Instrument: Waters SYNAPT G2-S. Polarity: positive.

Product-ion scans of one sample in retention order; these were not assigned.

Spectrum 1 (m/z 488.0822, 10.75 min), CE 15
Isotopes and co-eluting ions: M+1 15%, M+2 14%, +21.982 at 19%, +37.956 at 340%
241.9881:999 290.0094:408 271.9994:256 243.9877:125 271.0829:113 219.0247:103 163.9787:100 292.0099:83 226.0618:82 345.0573:69 454.0657:68 273.0002:67 296.0789:65 341.1308:64 129.1016:60 205.9849:59 278.1573:58 242.9938:56 470.0714:55 194.0668:53 122.0744:51 120.0448:50 471.0758:50 109.0760:49 272.0799:47 107.0240:44 174.0075:44 293.0166:43

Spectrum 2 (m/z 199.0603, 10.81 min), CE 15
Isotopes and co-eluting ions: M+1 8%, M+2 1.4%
113.1074:999 172.0723:808 185.1307:658 124.0503:553 183.0846:553 112.0742:531 125.0819:489 166.0658:425 142.0820:417 138.9576:404 109.0368:393 112.0437:361 139.0432:340 156.9627:340

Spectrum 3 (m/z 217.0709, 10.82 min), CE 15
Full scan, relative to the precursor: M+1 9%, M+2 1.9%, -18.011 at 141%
157.0681:999 128.0744:928 175.1249:714 131.0730:666 191.1197:642 184.1472:595 159.0673:544 193.0239:500 130.1257:476 161.1157:476 151.9031:468 108.0810:452 171.0061:452 171.1574:452 138.0521:428 186.0536:428 199.1487:428 110.0579:404 148.0597:403 123.0553:357 148.0873:357 130.8319:333

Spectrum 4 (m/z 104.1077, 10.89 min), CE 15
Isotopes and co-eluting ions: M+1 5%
104.1080:999

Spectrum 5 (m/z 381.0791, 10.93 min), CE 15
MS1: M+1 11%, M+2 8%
140.0366:999 143.0446:760 179.0452:749 132.9317:735 115.0230:676 185.0564:661 227.0677:661 239.9476:632 376.2710:632 340.1422:617 184.8601:588 119.9333:573 123.1484:573 126.8725:573 234.0645:573 257.0106:573 148.0688:558 301.7195:544 317.3252:544 161.9957:529 135.1213:514 203.2543:514 287.8331:514 144.0635:500 160.1193:485 123.0578:484 271.1043:470 306.0628:470

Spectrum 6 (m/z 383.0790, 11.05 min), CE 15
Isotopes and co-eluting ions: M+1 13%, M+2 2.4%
136.0608:999 134.0289:525 137.0667:280 110.0599:253 126.0259:233 203.0667:233 127.1066:209 175.0677:179 128.0339:165 191.0493:162 223.1511:162 324.3297:162 183.0750:159 110.0811:155 159.0094:142 184.0726:135 110.0708:132 187.0986:132 156.0721:125 299.1115:122 344.0140:122 113.0766:118 212.8395:118 252.0726:118 252.0906:118 383.0826:114 142.0314:111 280.1540:104

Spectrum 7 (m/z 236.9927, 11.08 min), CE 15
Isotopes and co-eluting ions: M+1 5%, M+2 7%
123.0577:999 151.0848:989 124.9990:878 166.0965:878 165.0108:857 164.0704:755 132.0705:735 148.0836:714 152.0950:714 168.0784:714 115.0393:694 121.0759:653 221.1936:633 146.0642:592 192.1110:592 151.0907:542 122.0873:531 167.0811:531 179.1277:531 221.1704:531 116.0722:510 101.0066:468 133.0801:466 135.0920:449 136.0386:449 209.1119:449 178.0656:447 121.0312:429

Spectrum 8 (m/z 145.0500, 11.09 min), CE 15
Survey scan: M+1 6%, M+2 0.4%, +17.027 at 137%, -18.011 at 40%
113.0501:999 136.8658:359

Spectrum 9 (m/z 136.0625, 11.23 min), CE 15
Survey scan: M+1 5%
119.0361:999 136.0622:741 120.0371:71 109.0515:46

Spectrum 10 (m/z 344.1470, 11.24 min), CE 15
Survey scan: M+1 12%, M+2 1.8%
136.0626:999 119.0358:71

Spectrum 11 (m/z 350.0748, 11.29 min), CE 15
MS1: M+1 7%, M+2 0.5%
136.0623:999 137.0648:874 119.0361:82 120.0390:57 127.0329:49 126.0252:46 185.1001:27 159.0043:24 125.0181:23

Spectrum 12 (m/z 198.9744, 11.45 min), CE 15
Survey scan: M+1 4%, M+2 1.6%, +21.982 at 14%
156.0796:999 132.0704:899 153.0665:899 141.0457:849 123.0535:549 140.0500:425 110.0597:375 134.0971:375 144.0635:375 138.0780:366

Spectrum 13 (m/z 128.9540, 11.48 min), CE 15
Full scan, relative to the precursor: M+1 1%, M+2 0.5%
106.8976:999 112.0483:716 100.8747:698 122.0487:622 102.8906:603 100.1216:471 128.9551:396 117.8483:358 118.8848:339 104.1073:336 120.8527:320 100.0451:302 122.8408:302

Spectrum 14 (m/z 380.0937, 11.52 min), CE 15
128.9540:999 198.9740:714 286.9899:635 218.9408:515 206.9403:418 186.9132:408 164.9288:306 164.9328:268 124.9379:181 228.9238:177 340.8820:121 234.9170:74 268.9780:70 219.9422:66 287.9911:66 116.9913:61 104.9930:61 116.9952:54 148.9361:50 219.0518:36 199.9799:31 191.9999:28 142.9456:27 190.9472:23 296.0119:21

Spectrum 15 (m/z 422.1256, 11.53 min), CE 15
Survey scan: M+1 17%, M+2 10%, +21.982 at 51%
186.9122:999 128.9541:661 266.1108:117 226.9051:100 340.8802:91 305.0841:66 193.0587:61 335.0802:54 267.9117:53 234.9163:49 290.8958:45 292.8767:44 350.8331:36 247.0145:35 319.0880:33 308.1329:31 267.9043:29 305.0784:26 252.9167:25 228.9234:24 290.9035:22 268.9110:22 236.0968:21 340.8875:21 335.0712:21

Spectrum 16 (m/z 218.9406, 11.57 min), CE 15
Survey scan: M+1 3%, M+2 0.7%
124.9359:999 155.0875:758 146.1862:718 164.9292:540 179.1880:524 147.9703:419 196.9815:371 184.2323:363 116.9956:347 171.0363:347 158.8551:330 143.9582:314 147.8222:314 207.8497:306 145.0300:298 119.1316:290 170.1568:274 179.0000:258 172.1120:250 146.9270:234 168.9860:234 174.0676:226 206.9558:226 139.1304:218 160.2100:218 164.8575:218 180.0895:218 107.9282:202

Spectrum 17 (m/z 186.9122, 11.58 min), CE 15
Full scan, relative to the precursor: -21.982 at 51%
186.9132:999 148.0944:482 124.0136:467 178.1783:311 142.1262:263 134.9625:218

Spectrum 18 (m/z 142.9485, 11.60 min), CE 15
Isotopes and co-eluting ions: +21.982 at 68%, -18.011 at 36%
141.2252:999 113.0317:425

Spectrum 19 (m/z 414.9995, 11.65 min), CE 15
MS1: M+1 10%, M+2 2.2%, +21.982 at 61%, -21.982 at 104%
181.0100:999 313.0515:433 164.9305:381 414.9994:141 128.9546:106 182.0127:64 202.9917:58 314.0556:51 142.9483:30 256.9805:28 124.9388:22

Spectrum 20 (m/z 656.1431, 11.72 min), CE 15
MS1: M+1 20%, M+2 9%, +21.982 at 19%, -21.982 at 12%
467.1359:999 211.9968:693 656.1423:557 468.1393:168 407.1155:62 347.0951:52 305.0836:50 296.0168:48 469.1390:31 213.9939:30 212.9978:26 128.9540:26 181.9858:25 332.0386:23 126.9449:20

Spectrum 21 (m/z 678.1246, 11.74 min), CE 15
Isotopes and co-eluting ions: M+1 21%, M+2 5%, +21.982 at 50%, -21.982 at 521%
618.1053:999 407.1132:871 233.9796:837 275.9892:670 429.0974:666 148.9264:506 211.9978:488 678.1268:439 619.1112:336 618.0903:299 181.9868:290 407.1229:281 288.8574:273 164.9314:266 266.8758:249 128.9553:209 408.1221:184 186.9115:164 531.9565:153 467.1322:147 317.9978:141 333.9922:138 537.9451:127 307.0413:124 288.8649:120 213.0005:113 104.9930:113 620.1055:105

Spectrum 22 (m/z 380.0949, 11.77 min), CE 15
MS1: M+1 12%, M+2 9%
128.9543:999 380.0960:305 164.9300:163 340.8806:154 262.9669:88 186.9109:87 186.9154:60 189.0265:57 159.0078:55 226.8292:45 206.9418:38 107.0506:36 193.7818:36 280.9760:35 196.9599:31 362.1098:31 245.0557:30 120.0770:27 129.9554:27 102.0720:26 172.1774:26 232.9829:25 166.9129:25 104.9923:25 218.9392:24 298.9819:24 237.9984:23 234.9146:22

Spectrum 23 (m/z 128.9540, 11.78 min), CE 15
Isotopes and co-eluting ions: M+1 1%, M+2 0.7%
128.0422:999

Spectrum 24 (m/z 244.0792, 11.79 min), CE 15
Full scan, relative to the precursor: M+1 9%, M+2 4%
206.0169:999 188.0266:867 131.0870:773 186.9150:773 113.1080:716 118.1024:716 108.0443:698 119.0374:698 100.0772:668 100.0733:659 124.0381:659 156.0635:641 175.1226:603 186.9063:603 136.0639:547 108.0809:528 140.0210:503 158.0930:490 133.0361:471 147.9294:471 155.0646:471 200.9242:471 135.0543:434 150.0766:434 112.1117:415 170.0704:396 199.1093:377 228.0561:377

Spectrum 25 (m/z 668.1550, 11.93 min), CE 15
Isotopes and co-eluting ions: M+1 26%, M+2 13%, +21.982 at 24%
539.1131:999 122.0721:396 395.0591:271 297.0841:241 668.1525:179 363.0881:170 288.0645:155 540.1150:155 459.1467:89 521.1005:81 315.0918:79 345.0792:79 123.0792:71 441.1359:63 541.1066:59 185.0385:57 300.1112:52 231.0448:51 275.0505:49 263.0966:49 149.0823:48 541.1185:41 114.0377:39 540.1036:38 396.0645:37 265.1107:33 588.1896:31 364.0891:31

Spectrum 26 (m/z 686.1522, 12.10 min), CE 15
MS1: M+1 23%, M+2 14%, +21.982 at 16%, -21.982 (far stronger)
557.1085:999 588.1746:926 459.1340:800 315.0791:691 686.1603:684 686.1450:669 152.0572:549 413.0555:421 315.0865:307 278.0735:227 347.0850:212 341.0179:185 467.1342:185 476.1273:170 285.0685:169 668.1402:169 357.0668:165 403.0773:149 259.0165:148 221.0841:147 589.1806:135 525.9489:128 333.0901:128 429.1241:120 343.0158:115 558.1043:113 231.0444:108 356.0760:105

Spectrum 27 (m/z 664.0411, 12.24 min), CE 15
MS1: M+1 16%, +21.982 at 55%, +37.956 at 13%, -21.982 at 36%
314.9636:999 437.1520:904 450.0182:733 566.1941:424 136.0620:320 438.1532:244 293.0987:228 334.0316:226 330.0584:182 231.0437:155 567.1931:150 177.0310:145 312.0511:143 296.9538:143 266.9438:138 119.0120:133 200.9337:117 315.9674:110 131.0463:110 212.9336:103 428.0418:102 232.0836:90 535.1212:86 234.9983:80 567.9859:79 334.0247:78 180.9049:75 288.0653:74

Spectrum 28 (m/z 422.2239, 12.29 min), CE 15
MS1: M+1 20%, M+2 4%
302.1817:999 203.1474:166 303.1847:155 203.1523:114 422.2260:111 386.2003:96 116.0707:87 158.0935:77 260.1696:73 142.9493:68 215.1011:68 112.0864:60 284.1680:57 124.9386:50 275.1785:49 284.1772:46 158.1306:46 191.1217:40 197.0940:38 386.2090:37 159.0930:37 151.0870:36 206.9414:35 198.0888:35 244.9811:34 204.1484:34 142.0588:33 115.0862:33

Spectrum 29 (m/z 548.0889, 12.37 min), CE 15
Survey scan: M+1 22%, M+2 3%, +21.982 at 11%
136.0620:999 334.0311:229 330.0596:202 312.0500:189 437.1529:177 293.0985:165 428.0348:126 315.0800:104 432.0098:93 302.8780:92 200.9337:91 177.0349:75 296.9536:67 459.1332:63 314.9679:57 413.0550:57 214.0721:54 529.9818:53 142.0868:53 216.9880:52 438.1525:52 222.9165:51 395.0443:49 231.0433:49 347.0837:47 124.9374:46 185.0369:46 357.0642:44

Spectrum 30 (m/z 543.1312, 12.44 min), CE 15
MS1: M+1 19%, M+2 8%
543.1313:999 483.1064:26 129.1030:16 137.0667:15 130.0493:13 136.0620:13 344.1202:13 527.2517:12 360.2809:11 365.3833:11 250.0947:10 373.2491:10 185.0980:10 227.1015:10 323.1054:10 500.5778:10 131.8890:9 171.1126:9 202.0726:9 255.1338:9 507.9994:9 210.1309:9 214.1201:9 254.0898:9 225.1142:9 425.2058:9 518.8088:8 152.1522:8

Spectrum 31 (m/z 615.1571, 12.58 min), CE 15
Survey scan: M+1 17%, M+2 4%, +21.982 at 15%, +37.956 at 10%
231.0437:999 232.0464:404 233.0405:374 357.0712:335 185.0384:258 177.0332:228 131.0461:209 356.0762:188 130.0505:176 355.0739:175 199.0714:114 237.0171:112 235.0206:104 181.0611:89 186.0411:88 288.0649:80 187.0347:78 179.0295:74 411.0814:74 153.0664:71 236.0232:65 178.0362:63 486.1134:62 289.0677:54 540.1255:54 410.0867:51 155.0819:49 113.0349:48

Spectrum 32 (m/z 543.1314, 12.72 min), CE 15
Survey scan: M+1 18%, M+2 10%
543.1312:999 542.1514:13

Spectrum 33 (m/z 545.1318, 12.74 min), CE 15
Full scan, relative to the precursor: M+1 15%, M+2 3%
545.1327:999 127.9345:20 136.0623:17 122.8638:16 267.0462:13 113.0741:12 527.2720:9 130.0853:7 368.0134:7 452.2461:7 177.0159:7 167.0662:7 537.6844:7 467.1379:7 215.1143:7 301.1792:6 114.0387:6 136.9526:6 195.0800:6 211.1188:6 539.7642:6 330.0605:6 112.0843:6 147.0055:6 442.2710:6 399.2899:5 543.1226:5 130.0513:5

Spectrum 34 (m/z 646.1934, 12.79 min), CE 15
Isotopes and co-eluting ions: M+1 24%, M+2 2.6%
142.0271:999 527.1571:913 528.1567:171 347.0923:65 365.1028:53 467.1405:44 528.1754:31 348.0988:23 529.1664:22

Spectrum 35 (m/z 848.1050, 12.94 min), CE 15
120.0806:999 129.1042:795 136.0763:680 110.0721:649 799.4161:600 840.2784:517 829.9460:488 816.7879:477 653.3414:451 795.0562:445 827.5662:431 574.2805:408 844.1335:393 119.8806:390 827.8867:388 844.4523:377 829.4370:368 245.1249:354 639.3260:353 805.1573:344 789.1646:339 709.6605:324 747.8922:319 799.4849:319 799.6506:319 827.4200:319 822.9966:316 626.6469:313

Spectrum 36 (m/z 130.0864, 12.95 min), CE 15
113.2844:999

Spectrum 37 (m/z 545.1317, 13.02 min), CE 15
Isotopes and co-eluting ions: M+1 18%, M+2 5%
545.1304:999 330.0610:166 129.1038:124 169.1120:123 526.2662:109 252.1669:98 519.2170:98 127.0339:96 315.0839:96 180.0784:95 267.0403:94 447.9784:86 325.7191:82 295.1072:80 414.2171:80 486.1009:78 177.0616:77 412.3551:77 267.0490:76 450.8669:75 514.8236:75 432.9954:73 126.0562:70 292.2585:70 509.0777:70 450.0085:66 460.3369:66 179.0782:64

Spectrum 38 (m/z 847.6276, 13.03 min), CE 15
120.0817:999 843.5113:940 110.0729:801 129.1047:768 803.2029:616 844.7636:602 821.9379:568 217.1325:499 799.8864:483 832.9000:483 816.6710:474 665.0447:457 136.0770:448 829.9914:427 832.9948:406 800.6381:393 800.8447:389 739.1024:380 794.6345:380 729.3705:370 794.9272:369 732.1573:368 136.0722:366 792.8492:363 129.0994:360 404.8690:355 824.5887:355 104.0538:350

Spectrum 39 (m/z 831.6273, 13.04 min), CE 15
355.0704:999 281.0524:833 645.1611:608 221.0841:538 341.0191:450 645.1771:256 129.1028:255 789.2497:228 357.0666:225 706.2104:193 775.7545:176 712.1125:170 267.0031:168 356.0758:167 789.2640:151 266.9972:147 356.0682:140 264.0956:134 415.0422:129 147.0641:125 752.8672:122 207.0300:118 828.4016:111 791.2499:107 503.1047:107 326.9681:105 183.1508:104 628.8894:103

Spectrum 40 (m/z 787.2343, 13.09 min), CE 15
787.2346:999 136.0628:31 184.0750:25 769.6379:24 742.5898:22 710.3391:20 769.2171:20 428.0352:20 756.1069:20 632.8137:19 694.7245:19 686.5715:18 727.8450:18 771.4085:18 711.3728:18 687.8397:17 708.6674:15 532.1746:15 533.7335:15 773.1588:15 174.0569:14 206.0547:14 313.1907:14 120.0849:13 235.1283:13 595.1628:13 749.0291:13 778.4226:13

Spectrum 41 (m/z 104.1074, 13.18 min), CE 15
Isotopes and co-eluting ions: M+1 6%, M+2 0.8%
104.1085:999

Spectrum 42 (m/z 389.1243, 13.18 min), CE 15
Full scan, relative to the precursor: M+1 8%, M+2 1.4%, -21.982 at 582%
146.9822:999 206.0562:852 104.1076:357 225.1254:156 184.0732:63 128.0700:55 208.0569:41 149.0237:36 330.9364:30 150.0931:27 295.0178:26 162.1015:25 115.0881:23 162.9273:22 156.0677:22 255.1378:22 210.1136:21 375.2095:21

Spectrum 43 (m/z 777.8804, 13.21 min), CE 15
108.9719:999 129.1033:906 227.0679:793 110.0721:687 732.3839:609 120.0574:579 173.0157:519 237.0469:473 739.0728:449 159.1116:445 316.1162:444 133.0625:428 247.0430:421 288.1225:417 136.0335:408 240.0967:402 316.1080:378 345.9184:362 665.3322:350 226.2414:340 209.0553:333 139.8512:331 199.1002:331 122.0994:319 170.1731:319 765.8886:316 153.8263:306 395.1990:303

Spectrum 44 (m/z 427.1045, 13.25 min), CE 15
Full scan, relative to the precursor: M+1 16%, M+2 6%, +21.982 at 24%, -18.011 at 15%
244.0416:999 136.0630:904 184.9667:511 158.9536:295 137.0652:182 350.0187:173 166.9557:144 245.0416:96 184.0715:90 185.9714:68 351.0228:66 140.9432:65 308.0130:62 266.1653:56 185.0313:52 409.0998:51 264.9305:50 158.9457:49 368.0388:48 177.9985:48 368.0278:47 148.0737:47 246.9172:45 120.0484:44 324.3266:44 412.7591:44 238.9150:43 248.0897:41

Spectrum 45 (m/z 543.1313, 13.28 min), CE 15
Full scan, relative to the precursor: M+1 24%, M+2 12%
543.1307:999 132.1558:72 321.0501:67 254.1414:62 110.0723:61 184.0741:51 275.1094:40 304.1538:40 129.1016:37 481.7419:35 359.7358:34 148.0380:33 136.0642:32 273.1960:31 376.9063:31 282.1401:30 112.0973:30 174.9533:29 242.1096:28 461.7819:28 321.0634:27 183.1467:27 113.0724:26 138.0565:26 528.2493:26 200.9368:26 300.1081:24 439.2119:24

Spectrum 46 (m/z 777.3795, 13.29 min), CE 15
190.2265:999 770.3767:855 747.3898:701 766.6078:696 658.3488:646 699.4305:606 700.3326:586 129.1036:566 145.0616:547 706.5643:547 771.3962:542 110.0729:523 410.2430:492 634.6027:462 749.6029:452 618.3177:447 761.9109:442 564.7907:408 298.8222:393 722.6270:388 725.3994:373 732.3635:373 614.2918:371 551.1373:363 552.1271:360 129.0642:358 460.7111:358 683.3731:358

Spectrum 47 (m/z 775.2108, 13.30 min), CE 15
110.0718:999 142.0331:851 130.0515:770 550.1304:770 235.1175:655 484.1164:641 355.0689:581 604.6857:579 421.0850:578 523.5333:574 129.1046:569 758.2068:531 737.0928:526 120.0802:453 177.0341:449 409.0815:445 185.1326:445 754.3676:445 231.0450:443 748.5774:440 238.0668:436 742.8693:425 762.8554:421 231.0390:419 136.0803:418 716.6549:416 238.0750:411 745.3753:407

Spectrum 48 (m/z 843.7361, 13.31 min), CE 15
110.0707:999 772.3727:892 772.6107:868 129.1022:836 501.1032:822 646.3235:799 787.3002:793 572.8383:768 120.0819:762 836.9597:762 824.9108:749 715.0534:718 136.0769:681 839.9498:674 826.8206:668 346.6910:656 838.4142:643 769.6202:631 199.0762:630 842.0575:624 549.6072:618 809.4012:612 839.2607:612 827.4168:581 826.3973:562 795.6272:556 811.3951:551 789.9598:549

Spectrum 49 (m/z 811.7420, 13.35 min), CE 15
811.7460:999 737.2856:413 770.5770:271 129.1033:231 110.0728:208 780.3051:202 789.5574:197 806.0906:194 132.9717:181 240.0990:179 332.1448:131 779.0372:128 802.8688:128 736.4414:126 779.5334:125 104.0101:124 807.9733:122 99.9971:115 800.0919:110 760.9300:110 764.2442:109 184.0735:108 358.8018:106 107.0439:101 219.0972:101 165.8838:100 805.4504:96 204.9293:95

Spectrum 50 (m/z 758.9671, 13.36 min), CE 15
281.0508:999 341.0204:353 147.0651:296 221.0822:212 207.0316:211 282.0528:201 283.0476:141 342.0154:134 341.0108:133 316.1164:129 355.0709:120 184.0759:111 129.1013:110 266.9988:108 687.2940:99 227.0648:93 110.0730:88 133.0620:80 112.0398:78 700.3542:77 245.0710:75 235.1165:73 504.1073:69 326.9699:69 655.9823:66 696.9647:66 159.0738:65 222.0836:65

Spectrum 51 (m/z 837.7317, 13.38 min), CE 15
129.1042:999 110.0730:707 727.8032:523 790.3918:518 595.9171:504 768.3732:481 747.6344:434 120.0800:430 695.7804:427 783.7802:420 742.3661:414 805.6021:414 759.7195:404 820.1246:400 795.4391:394 165.1050:387 815.2736:377 835.2484:377 739.3641:363 298.1232:353 155.0826:350 827.9011:343 740.9402:340 280.0895:336 550.9005:323 747.6096:316 607.5323:313 540.3027:310
